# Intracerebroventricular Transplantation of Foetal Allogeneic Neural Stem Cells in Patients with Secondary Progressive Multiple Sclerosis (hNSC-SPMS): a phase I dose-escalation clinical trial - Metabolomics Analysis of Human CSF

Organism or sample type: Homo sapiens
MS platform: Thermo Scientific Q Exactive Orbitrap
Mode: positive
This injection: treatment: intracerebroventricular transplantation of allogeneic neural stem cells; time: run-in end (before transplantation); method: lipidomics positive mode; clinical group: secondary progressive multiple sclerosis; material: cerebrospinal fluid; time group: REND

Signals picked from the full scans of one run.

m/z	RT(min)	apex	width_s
782.1881	2.70	1.5e5	8
419.3155	2.70	1.5e5	12
441.2969	2.70	3.2e4	6
169.1336	2.70	2.6e4	72
780.1898	2.72	1.5e5	8
477.3685	2.72	3.3e4	6
206.1752	2.72	2.3e4	42
305.1101	2.75	2.4e4	36
366.3733	2.77	1.1e5	12
803.2064	2.77	7.4e4	8
473.2649	2.77	6.6e4	54
745.1531	2.77	6.6e4	9
633.1923	2.77	4.0e4	30
614.1637	2.77	4.0e4	14
768.1355	2.77	3.5e4	5
598.1999	2.77	2.7e4	23
261.1306	2.77	2.5e4	55
230.1751	2.77	2.1e4	25
610.1839	2.77	2.0e4	13
204.1595	2.77	1.8e4	12
433.3314	2.79	4.5e4	10
767.1351	2.79	4.3e4	9
247.1665	2.79	3.2e4	71
584.2055	2.79	2.3e4	5
331.1066	2.79	2.1e4	38
170.1653	2.79	1.8e4	14
850.2508	2.81	2.5e5	7
757.2555	2.81	1.8e5	7
459.2855	2.81	2.4e4	22
183.1130	2.81	2.3e4	38
148.1333	2.81	1.8e4	20
912.1967	2.83	7.1e4	8
953.2231	2.83	6.2e4	9
340.3576	2.83	3.9e4	8
447.3470	2.85	2.0e5	9
505.4002	2.85	5.7e4	9
469.3290	2.85	3.6e4	7
226.1440	2.85	1.9e4	18
686.1835	2.88	7.5e4	9
425.3626	2.88	2.6e4	7
519.3436	2.88	2.3e4	27
685.1859	2.90	5.7e4	9
461.3622	2.90	2.6e4	7
707.1692	2.92	4.7e4	8
655.1944	2.92	3.8e4	9
563.0750	2.92	2.7e4	7
668.1773	2.92	2.6e4	9
721.5069	2.94	2.1e5	8
663.4537	2.94	2.0e5	8
750.5585	2.94	7.5e4	8
326.0938	2.96	9.9e4	36
179.0766	2.96	5.2e4	48
167.0485	2.96	3.4e4	56
227.1060	2.96	3.2e4	57
200.0233	2.96	2.9e4	44
300.0244	2.96	2.8e4	26
304.0789	2.96	2.6e4	26
166.0516	2.96	2.4e4	39
284.0466	2.96	2.3e4	31
226.1092	2.96	2.3e4	35
338.9680	2.96	1.7e4	18
263.1342	2.98	9.9e4	55
142.0350	2.98	6.1e4	56
261.1551	2.98	6.0e4	44
852.2292	2.98	5.3e4	7
221.0872	2.98	5.3e4	44
394.3463	2.98	4.6e4	8
203.0767	2.98	3.2e4	43
206.0276	2.98	2.9e4	43
258.9978	2.98	2.5e4	29
282.0136	2.98	2.3e4	25
240.9865	2.98	2.3e4	29
183.0112	2.98	2.1e4	38
361.1022	3.01	1.7e5	39
185.0859	3.01	4.7e4	55
383.0476	3.01	4.5e4	46
180.9785	3.01	3.0e4	51
328.0908	3.01	2.8e4	23
157.0973	3.01	2.4e4	76
162.0666	3.01	2.0e4	27
512.4162	3.01	1.9e4	10
285.2425	3.01	1.8e4	22
204.1139	3.03	1.4e5	44
319.0555	3.03	7.1e4	36
367.0703	3.03	6.2e4	52
200.9967	3.03	5.8e4	66
158.0490	3.03	5.8e4	55
247.1140	3.03	5.4e4	42
322.9902	3.03	4.4e4	33
202.1290	3.03	3.9e4	42
303.1140	3.03	3.8e4	33
158.9725	3.03	3.3e4	59
228.0829	3.03	2.7e4	35
217.0750	3.03	2.6e4	36
325.0234	3.03	2.5e4	27
242.0894	3.03	1.9e4	16
221.1235	3.05	2.3e5	70
303.0778	3.05	8.3e4	36
241.0360	3.05	7.8e4	46
219.0542	3.05	3.8e4	46
